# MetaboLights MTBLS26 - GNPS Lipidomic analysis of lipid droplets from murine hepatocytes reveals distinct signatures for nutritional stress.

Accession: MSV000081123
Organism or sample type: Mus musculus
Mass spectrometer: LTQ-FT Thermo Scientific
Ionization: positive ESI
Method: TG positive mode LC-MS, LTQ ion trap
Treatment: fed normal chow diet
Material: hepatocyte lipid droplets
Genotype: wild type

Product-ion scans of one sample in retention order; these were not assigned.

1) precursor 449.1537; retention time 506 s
{236.024, 100} {312.920, 5} {380.959, 9} {403.030, 16} {433.008, 12}

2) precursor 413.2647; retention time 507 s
{111.084, 4} {171.007, 5} {189.136, 10} {268.973, 4} {276.967, 23} {286.923, 7} {301.183, 100} {344.868, 58}
{395.302, 13}

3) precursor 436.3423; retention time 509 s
{222.915, 22} {368.910, 7} {390.889, 100} {391.419, 14}

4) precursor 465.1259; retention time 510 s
{171.195, 66} {244.225, 5} {255.092, 8} {260.954, 6} {262.771, 6} {270.957, 7} {294.237, 8} {314.976, 16}
{328.914, 16} {338.846, 19} {396.823, 100} {419.040, 82} {420.182, 9} {447.221, 39} {447.998, 51}

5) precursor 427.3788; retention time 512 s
{185.163, 4} {268.092, 5} {268.928, 100} {286.959, 31} {290.913, 10} {358.807, 22} {409.317, 6}

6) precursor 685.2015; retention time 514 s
{221.145, 4} {267.000, 6} {340.992, 17} {342.065, 20} {354.998, 16} {356.185, 19} {428.955, 66} {430.007, 100}
{548.862, 6} {616.674, 9} {667.320, 6} {667.866, 6}

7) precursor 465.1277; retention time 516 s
{171.199, 42} {288.860, 6} {325.005, 7} {328.917, 15} {338.909, 7} {396.960, 100} {418.982, 61} {420.949, 4}
{446.935, 54} {447.982, 55}

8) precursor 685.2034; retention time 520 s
{266.922, 4} {282.088, 4} {341.009, 28} {341.959, 32} {355.105, 12} {356.092, 21} {429.026, 83} {429.986, 100}
{548.569, 7} {616.795, 11} {666.659, 4}

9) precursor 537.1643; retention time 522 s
{281.021, 29} {282.052, 28} {468.841, 7} {503.907, 46} {519.915, 100}

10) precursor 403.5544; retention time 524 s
{151.141, 7} {190.061, 9} {210.774, 5} {231.037, 6} {267.045, 54} {276.952, 19} {284.324, 23} {287.077, 9}
{317.902, 9} {321.130, 5} {334.858, 100} {335.856, 5}

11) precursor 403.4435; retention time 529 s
{159.129, 10} {189.960, 21} {240.996, 10} {265.039, 10} {266.134, 7} {266.900, 39} {276.881, 22} {284.137, 12}
{317.794, 27} {318.820, 11} {320.952, 9} {328.973, 20} {334.041, 8} {334.847, 100} {335.958, 14} {343.085, 10}
{343.983, 17} {344.763, 7} {357.164, 14} {358.958, 6} {361.193, 14} {374.853, 7} {385.313, 33}

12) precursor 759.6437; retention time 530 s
{264.738, 10} {267.144, 6} {281.018, 100} {282.071, 44} {342.102, 10} {342.862, 7} {355.187, 12} {356.252, 18}
{415.042, 7} {415.864, 7} {428.962, 27} {430.019, 23} {443.768, 7} {503.688, 29} {608.901, 19} {622.623, 13}
{690.481, 14}

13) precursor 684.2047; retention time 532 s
{267.140, 5} {340.935, 47} {355.090, 23} {358.417, 8} {428.955, 100} {445.149, 6}

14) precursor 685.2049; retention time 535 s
{222.184, 4} {267.095, 5} {341.018, 32} {342.076, 45} {355.041, 13} {355.941, 24} {428.969, 72} {429.884, 100}
{548.759, 10} {616.577, 35} {668.010, 7}

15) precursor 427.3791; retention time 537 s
{129.127, 53} {268.856, 100} {287.018, 28} {315.166, 4} {358.847, 20} {383.081, 5} {409.127, 7}

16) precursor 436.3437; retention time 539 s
{222.875, 30} {368.740, 12} {390.858, 100} {391.412, 13} {419.366, 4}

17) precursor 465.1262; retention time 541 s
{171.174, 40} {271.176, 9} {318.820, 9} {328.823, 12} {357.685, 5} {359.408, 5} {395.782, 5} {396.801, 100}
{404.946, 6} {418.921, 33} {420.173, 9} {434.677, 6} {446.754, 15} {447.364, 10} {448.007, 40}

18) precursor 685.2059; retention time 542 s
{341.052, 12} {342.026, 21} {354.925, 13} {356.066, 10} {428.998, 45} {429.970, 100} {616.728, 7}

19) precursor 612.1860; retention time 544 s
{221.104, 7} {281.091, 6} {282.088, 4} {354.964, 61} {356.081, 44} {356.992, 100} {475.943, 4}

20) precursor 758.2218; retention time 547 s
{281.077, 100} {341.011, 27} {355.045, 7} {429.125, 35} {502.954, 42} {621.560, 9} {689.959, 10}

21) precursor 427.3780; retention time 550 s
{129.138, 46} {140.890, 4} {268.989, 100} {287.127, 45} {291.001, 4} {300.818, 6} {358.908, 26} {409.295, 9}

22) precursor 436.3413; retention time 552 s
{222.951, 25} {301.120, 5} {367.818, 7} {368.845, 13} {390.875, 100}

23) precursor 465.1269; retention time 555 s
{180.953, 4} {226.913, 7} {251.864, 5} {263.318, 7} {271.221, 5} {301.037, 5} {302.861, 5} {328.763, 22}
{382.992, 7} {396.876, 100} {404.913, 10} {418.946, 40} {419.723, 9} {446.528, 17}

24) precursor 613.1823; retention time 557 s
{222.957, 6} {224.232, 4} {268.055, 6} {283.083, 6} {355.100, 27} {356.040, 52} {357.009, 57} {358.027, 100}
{476.888, 17} {544.976, 26} {595.563, 6}

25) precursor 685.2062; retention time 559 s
{221.237, 4} {267.104, 5} {341.006, 21} {342.009, 21} {355.110, 15} {356.156, 25} {371.088, 5} {428.905, 61}
{429.898, 100} {444.905, 6} {548.632, 14} {616.799, 12} {667.364, 8}

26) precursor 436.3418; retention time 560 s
{222.832, 45} {300.842, 5} {367.817, 12} {368.863, 14} {390.658, 100} {391.227, 93}

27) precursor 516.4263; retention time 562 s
{254.863, 12} {307.217, 13} {341.909, 5} {358.959, 15} {379.762, 63} {416.091, 5} {430.509, 17} {447.771, 100}
{448.842, 81} {458.875, 14} {469.865, 24} {471.231, 15} {472.499, 16} {497.545, 6} {499.318, 14}

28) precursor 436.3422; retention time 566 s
{222.854, 20} {368.725, 7} {389.723, 6} {390.869, 100} {391.420, 11}

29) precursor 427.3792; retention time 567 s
{129.165, 40} {268.914, 100} {287.129, 31} {290.967, 9} {300.994, 6} {314.985, 5} {358.825, 15} {409.092, 9}

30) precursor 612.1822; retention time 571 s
{221.200, 5} {223.120, 5} {267.021, 8} {281.069, 5} {283.155, 7} {355.010, 68} {355.979, 42} {357.058, 100}
{372.833, 8} {543.733, 5}

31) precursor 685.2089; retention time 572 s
{206.971, 4} {222.175, 4} {340.974, 37} {342.068, 25} {354.943, 16} {355.996, 18} {428.969, 56} {430.024, 100}
{548.708, 8} {616.802, 15} {668.060, 4}

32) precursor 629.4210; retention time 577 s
{231.138, 11} {357.227, 20} {412.775, 12} {422.818, 5} {478.981, 37} {491.231, 15} {492.916, 60} {512.769, 14}
{544.984, 36} {560.795, 100} {561.818, 6} {589.684, 14} {598.856, 14} {610.590, 22}

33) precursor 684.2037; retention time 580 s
{266.968, 5} {340.975, 35} {355.090, 14} {428.945, 100}

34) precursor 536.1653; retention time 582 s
{280.990, 47} {502.805, 36} {518.785, 100}

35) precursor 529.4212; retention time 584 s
{308.951, 5} {392.092, 9} {392.798, 50} {403.012, 14} {443.993, 9} {444.963, 8} {446.415, 7} {460.855, 100}
{461.952, 4} {470.959, 6} {483.184, 17} {494.318, 5}

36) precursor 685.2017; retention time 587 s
{267.172, 4} {326.003, 4} {340.984, 25} {342.062, 10} {354.982, 15} {356.029, 12} {429.045, 41} {429.962, 100}
{548.924, 5} {616.831, 4} {667.653, 9}

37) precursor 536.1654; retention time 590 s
{281.097, 46} {502.827, 34} {518.786, 100}

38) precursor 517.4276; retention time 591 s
{299.135, 8} {366.784, 6} {380.804, 32} {390.918, 15} {413.499, 5} {434.729, 9} {448.838, 100} {449.909, 15}
{457.234, 27} {457.909, 4} {470.848, 19} {475.414, 6} {478.956, 8}

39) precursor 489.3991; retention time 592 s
{327.142, 41} {328.174, 100} {352.797, 6} {400.939, 5} {420.734, 13}

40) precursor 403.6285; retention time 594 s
{247.000, 4} {266.138, 8} {267.019, 36} {283.132, 6} {319.052, 16} {321.041, 12} {328.718, 33} {334.884, 100}
{335.876, 64} {342.856, 16} {345.091, 16} {356.863, 5} {386.056, 10} {387.134, 5}
